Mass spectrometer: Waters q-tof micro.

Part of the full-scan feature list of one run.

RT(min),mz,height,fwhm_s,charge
8.84,1027.932,1.6e3,2,1
8.84,991.865,5.6e3,4,1
8.84,664.456,2.3e3,12,-
8.84,934.871,2.1e3,1,-
8.85,1012.918,2.7e3,1,-
8.85,1027.944,1.6e3,2,-
8.85,1090.962,1.4e3,2,-
8.85,965.850,9.7e3,3,1
8.85,981.825,9.1e3,3,1
8.85,326.378,1.7e3,12,-
8.85,983.852,1.5e3,2,-
8.85,1116.992,1.5e3,4,-
8.85,1064.976,1.5e3,1,-
8.86,1090.978,2.1e3,2,1
8.86,936.880,1.8e3,1,-
8.86,955.843,1.7e3,1,-
8.86,1012.936,1.8e3,3,-
8.86,1064.954,1.6e3,3,-
8.86,1001.922,3.2e3,3,1
8.87,934.879,1.1e4,4,1
8.87,957.812,2.2e3,2,-
8.88,955.810,6.3e3,3,-
8.88,939.833,5.3e3,4,1
8.88,975.902,2.2e3,3,1
8.89,956.810,3.9e3,4,-
8.89,1065.963,1.5e3,4,-
8.90,103.956,1.3e3,8,-
8.91,908.864,7.7e3,2,1
8.91,929.794,4.5e3,2,1
8.91,913.818,4.3e3,2,1
8.91,301.141,1.9e3,6,-
8.91,186.221,1.5e3,2,-
8.93,326.378,1.8e3,20,-
8.97,913.803,2.2e3,3,-
8.98,948.897,1.8e3,4,-
8.99,897.822,2.0e3,3,1
8.99,893.873,1.5e3,3,-
8.99,914.805,1.5e3,3,-
8.99,1019.881,1.7e3,1,-
9.00,186.222,1.8e3,45,-
9.00,871.810,4.5e3,2,1
9.01,866.856,4.7e3,2,1
9.01,887.782,3.7e3,2,1
9.01,722.510,2.0e3,21,-
9.01,1019.902,3.9e3,4,1
9.01,1036.874,2.1e3,4,-
9.01,593.586,2.0e3,2,1
9.01,922.881,1.8e3,2,-
9.01,1014.943,8.4e3,3,1
9.02,995.881,1.8e3,2,-
9.02,1035.872,3.1e3,4,-
9.02,1040.959,2.8e3,4,1
9.02,1123.961,2.4e3,4,1
9.02,1145.015,2.2e3,3,1
9.02,1113.920,1.9e3,4,-
9.03,369.352,9.6e3,3,1
9.03,1092.991,4.7e3,4,1
9.03,1029.954,2.5e3,4,1
9.03,1098.937,1.6e3,2,-
9.03,1119.005,4.8e3,3,1
9.03,1071.928,1.5e3,2,1
9.03,752.729,1.5e3,1,1
9.03,1037.880,1.4e3,4,-
9.03,993.883,7.7e3,3,1
9.03,1139.933,2.0e3,4,1
9.03,1114.920,1.5e3,4,1
9.04,1009.857,6.7e3,4,1
9.04,856.788,2.9e3,2,1
9.04,1066.976,2.9e3,2,1
9.04,1139.942,2.0e3,4,1
9.04,664.456,2.8e3,26,-
9.04,1097.945,2.1e3,3,-
9.04,1146.042,1.4e3,1,-
9.04,1016.942,2.0e3,1,-
9.05,990.936,5.0e3,4,-
9.05,882.807,4.8e3,2,1
9.05,903.736,1.9e3,3,1
9.06,969.873,2.0e3,3,-
9.06,1019.887,1.7e3,2,-
9.07,1003.936,2.6e3,3,1
9.08,983.841,6.9e3,3,1
9.08,967.867,6.7e3,4,1
9.08,936.883,2.6e3,2,-
9.10,936.897,5.8e3,2,1
9.10,957.827,3.9e3,3,1
9.10,941.848,2.9e3,2,1
9.10,957.819,2.8e3,2,1
9.17,976.926,1.7e3,2,-
9.18,920.895,1.4e3,3,-
9.18,1074.926,1.4e3,2,1
9.18,1147.038,3.9e3,4,-
9.18,1123.018,1.6e3,4,-
9.18,992.942,5.2e3,2,1
9.18,978.933,3.3e3,2,1
9.18,977.924,2.5e3,3,-
9.19,1100.966,1.7e3,3,-
9.19,1121.022,5.8e3,4,1
9.19,1068.990,4.5e3,4,-
9.19,1148.036,3.4e3,3,1
9.19,1125.978,2.2e3,4,-
9.19,1048.934,2.2e3,5,-
9.19,1141.946,1.8e3,4,1
9.19,1173.052,1.5e3,4,-
9.19,1042.974,7.7e3,4,-
9.19,1095.006,5.3e3,3,-
9.19,1151.974,1.6e3,2,-
9.19,1168.959,1.4e3,3,-
9.20,1047.931,2.7e3,3,-
9.20,1126.992,1.9e3,2,-
9.20,1043.978,5.7e3,4,1
9.20,1096.008,4.1e3,4,1
9.20,1037.884,3.7e3,4,1
9.20,1069.994,3.7e3,4,1
9.20,1063.907,3.0e3,4,1
9.20,1089.917,1.6e3,4,1
9.21,1115.936,2.4e3,4,-
9.21,1073.942,1.6e3,4,-
9.22,1099.961,1.7e3,4,-
9.22,1021.913,4.8e3,4,1
9.22,912.838,2.5e3,1,-
9.23,905.752,4.5e3,2,1
9.23,858.808,2.5e3,2,1
9.23,1057.986,1.6e3,4,-
9.23,931.765,3.5e3,3,1
9.23,889.776,3.4e3,2,1
9.24,915.795,3.5e3,2,1
9.24,1031.972,2.3e3,5,-
9.25,995.898,6.5e3,3,1
9.25,1011.872,4.7e3,3,1
9.25,301.142,2.1e3,9,-
9.27,969.881,3.7e3,3,-
9.27,970.898,2.4e3,2,-
9.27,964.926,8.5e3,2,1
9.27,985.854,3.3e3,2,1
9.28,1057.999,1.4e3,3,-
9.28,301.140,1.7e3,2,-
9.29,1030.970,1.5e3,3,-
9.30,301.143,1.8e3,5,-
9.31,991.945,1.3e3,2,-
9.33,948.941,1.4e3,3,-
9.34,1118.961,1.9e3,3,1
9.34,1169.977,1.4e3,2,-
9.34,1150.054,2.4e3,3,-
9.34,1112.027,1.7e3,3,-
9.35,1143.964,1.5e3,4,1
9.35,1127.990,2.1e3,3,1
9.35,1170.986,1.3e3,3,-
9.36,1097.019,5.8e3,4,1
9.36,1091.934,4.6e3,3,1
9.36,1144.976,1.9e3,2,-
9.36,1071.004,1.1e4,3,1
9.36,1075.959,5.4e3,3,1
9.36,1123.036,3.5e3,4,1
9.36,1101.985,2.4e3,3,1
9.36,1149.051,2.3e3,6,-
9.37,1117.948,2.5e3,3,-
9.37,1175.064,1.5e3,1,-
9.37,1113.026,1.5e3,3,-
9.37,1049.944,6.1e3,3,1
9.37,1086.013,1.7e3,4,1
9.38,1065.919,6.0e3,2,1
9.39,362.926,1.6e3,21,-
9.39,1020.978,2.2e3,3,1
9.39,1101.971,1.6e3,2,-
9.40,907.779,1.5e3,2,-
9.40,664.459,2.4e3,4,-
9.40,891.786,1.7e3,2,1
9.41,1018.973,8.1e3,3,1
9.41,886.837,6.9e3,2,1
9.41,1040.902,1.9e3,2,1
9.41,1060.004,1.7e3,2,-
9.41,933.783,4.7e3,2,1
9.41,959.792,1.9e3,3,1
9.41,917.809,4.3e3,2,1
9.41,1023.931,3.7e3,3,1
9.41,907.769,2.1e3,2,1
9.42,1039.901,2.5e3,4,-
9.42,943.829,1.7e3,3,1
9.42,938.868,6.6e3,3,1
9.42,960.807,1.7e3,3,-
9.42,1061.000,1.5e3,5,-
9.42,1013.875,1.3e3,3,-
9.43,1075.941,1.5e3,2,-
9.43,1024.945,1.4e3,2,-
9.43,992.957,5.5e3,2,1
9.43,1085.024,2.0e3,3,-
9.43,997.909,1.9e3,1,1
9.43,1085.009,1.5e3,2,-
9.44,1013.888,1.4e3,2,-
9.44,1059.002,2.4e3,3,1
9.45,430.915,1.9e3,17,-
9.48,195.122,1.6e3,4,-
9.50,1145.984,2.1e3,4,1
9.50,1125.052,4.7e3,4,1
9.50,1140.061,1.7e3,3,-
9.50,1131.013,1.6e3,5,1
9.50,1151.068,1.6e3,5,1
9.51,1103.991,5.9e3,2,1
9.51,1119.967,5.4e3,3,1
9.51,1130.014,2.0e3,4,-
